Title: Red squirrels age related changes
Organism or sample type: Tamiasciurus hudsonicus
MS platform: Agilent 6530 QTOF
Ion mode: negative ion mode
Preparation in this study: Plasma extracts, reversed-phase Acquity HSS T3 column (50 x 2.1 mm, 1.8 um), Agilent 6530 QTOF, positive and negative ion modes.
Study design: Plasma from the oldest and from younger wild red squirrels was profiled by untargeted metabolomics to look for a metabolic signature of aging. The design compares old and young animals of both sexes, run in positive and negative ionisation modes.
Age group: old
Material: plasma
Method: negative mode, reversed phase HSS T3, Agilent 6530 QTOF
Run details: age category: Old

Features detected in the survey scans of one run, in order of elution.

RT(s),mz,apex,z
861,343.142,2.4e3,-
861,259.816,1.4e3,-
861,228.160,7.8e3,1
861,246.152,1.6e3,-
861,289.144,1.5e3,-
863,413.188,1.3e3,-
863,351.217,2.8e3,1
864,146.940,1.4e3,-
865,252.073,2.7e3,-
865,614.330,1.9e3,-
866,393.192,2.8e3,-
868,173.117,3.6e3,1
868,185.118,1.4e3,-
869,582.272,1.9e3,1
871,634.298,1.4e3,1
872,247.083,1.3e3,-
876,377.197,4.4e3,1
876,347.186,2.4e3,1
877,614.331,1.6e3,1
877,207.930,1.3e3,-
878,146.940,1.3e3,-
878,465.177,2.5e3,1
878,130.949,2.0e3,-
878,229.143,1.4e3,-
879,229.145,1.8e3,-
881,667.332,1.6e3,1
881,271.835,1.3e3,-
882,451.197,6.3e3,1
882,239.128,2.8e3,-
883,134.866,1.5e3,-
886,413.193,1.3e3,-
888,146.939,1.4e3,-
888,221.082,6.2e3,1
889,604.301,2.2e3,1
889,351.217,1.3e3,-
891,265.145,1.4e3,-
891,289.143,4.5e3,1
891,511.254,1.7e3,1
892,209.086,3.7e3,-
893,653.354,2.3e3,1
897,242.945,1.7e3,-
897,269.839,1.5e3,-
898,514.284,1.6e3,-
898,271.838,1.3e3,-
898,221.844,1.3e3,-
899,233.092,1.3e3,-
899,267.848,1.3e3,-
899,467.195,2.0e3,1
901,134.865,1.6e3,-
902,511.255,2.3e3,1
903,429.198,1.5e3,1
903,604.303,1.6e3,1
903,242.944,1.6e3,-
903,207.932,1.5e3,-
903,383.119,1.4e3,-
905,178.977,2.5e3,-
905,134.869,1.5e3,-
906,216.131,1.3e3,-
907,153.092,2.1e3,-
907,242.947,1.6e3,-
907,265.852,1.7e3,-
908,427.227,2.5e3,-
908,513.268,1.3e3,-
910,361.202,2.0e3,-
910,397.220,1.3e3,-
911,351.217,4.0e3,1
912,612.314,1.5e3,1
912,359.186,2.8e3,-
913,345.172,6.3e3,1
913,251.096,5.2e3,-
913,546.299,3.2e3,1
914,297.132,2.5e3,1
916,223.133,1.7e3,-
916,221.118,6.2e3,1
917,187.133,1.4e3,-
919,291.160,5.0e3,1
919,193.087,2.1e3,-
919,242.945,1.5e3,-
922,431.207,1.9e3,-
923,329.160,1.9e3,-
923,247.082,1.6e3,-
926,207.102,3.8e3,1
927,512.264,1.5e3,-
927,409.220,1.3e3,-
927,199.133,2.1e3,1
928,297.148,2.8e3,-
928,271.835,1.3e3,-
928,349.202,1.6e3,1
929,510.253,5.8e3,1
929,421.151,4.8e3,1
931,269.139,4.2e3,1
931,221.843,1.4e3,-
931,407.175,1.4e3,-
932,251.093,2.4e3,1
932,329.141,1.9e3,-
932,407.179,1.3e3,-
933,129.128,3.2e3,-
934,413.203,2.4e3,-
934,443.227,1.9e3,1
934,433.201,1.7e3,-
934,201.113,1.6e3,-
936,391.213,3.2e3,1
936,381.187,1.8e3,1
936,242.944,1.7e3,-
937,313.122,2.0e3,-
937,247.083,1.7e3,-
937,185.118,1.5e3,-
937,173.118,5.5e3,-
939,271.836,1.3e3,-
939,201.146,1.3e3,-
940,359.187,2.8e3,1
941,134.891,1.4e3,-
941,248.961,1.2e3,-
943,227.128,3.5e3,1
944,547.220,3.8e3,1
945,443.227,2.0e3,1
945,363.184,1.4e3,-
945,417.189,1.3e3,-
946,223.133,2.4e3,1
946,514.284,6.7e3,1
946,425.217,4.6e3,1
946,415.190,3.8e3,-
946,429.201,1.4e3,-
947,375.228,1.8e3,1
948,335.223,2.3e3,1
949,288.617,1.9e3,-
950,207.931,1.4e3,-
950,291.067,2.0e3,-
950,411.238,1.8e3,1
951,317.161,1.6e3,-
951,533.240,2.3e3,1
951,267.848,1.3e3,-
953,242.946,1.7e3,-
953,247.084,1.4e3,-
953,513.270,1.6e3,-
954,512.268,2.9e3,-
954,190.928,2.3e3,-
955,357.183,1.4e3,-
955,371.254,1.3e3,-
956,269.139,1.7e3,-
956,209.155,1.5e3,-
956,289.121,1.4e3,-
960,300.135,1.7e3,-
960,310.163,4.2e3,1
960,278.152,4.0e3,1
961,530.279,2.1e3,1
962,221.946,2.6e3,-
962,308.065,3.1e3,-
963,331.155,4.8e3,1
965,491.196,1.5e3,-
966,207.930,1.4e3,-
967,253.139,1.9e3,-
967,634.299,1.9e3,1
968,443.221,1.4e3,-
969,513.271,1.6e3,-
969,442.209,1.4e3,-
969,221.843,1.5e3,-
969,247.083,1.4e3,-
970,545.203,6.2e3,1
970,512.269,5.0e3,-
971,427.225,3.0e3,-
971,269.839,2.1e3,-
971,511.251,1.3e3,-
971,365.197,1.3e3,-
971,257.174,1.5e3,-
971,511.256,1.4e3,-
972,205.839,5.4e3,-
972,514.283,3.7e3,1
972,497.275,2.1e3,1
974,207.931,1.3e3,-
974,209.834,1.8e3,-
976,207.836,5.2e3,-
977,247.083,1.4e3,-
978,294.183,1.4e3,-
979,272.186,1.7e3,-
981,411.201,1.4e3,-
981,491.301,4.0e3,1
982,267.848,1.3e3,-
983,571.216,4.5e3,-
983,775.680,1.9e3,1
984,279.865,1.3e3,-
985,572.219,1.3e3,-
985,246.074,1.7e3,-
988,451.200,1.3e3,-
988,634.299,3.6e3,1
989,528.289,3.5e3,1
990,535.254,5.8e3,1
990,513.188,2.0e3,-
991,523.216,5.2e3,1
992,255.122,2.1e3,-
993,309.171,3.7e3,1
993,628.346,1.8e3,1
994,343.157,1.5e3,-
994,369.227,1.4e3,-
994,134.891,1.5e3,-
995,163.896,1.5e3,-
995,612.315,2.4e3,1
996,451.198,6.6e3,1
996,514.285,5.4e3,1
996,530.279,3.6e3,1
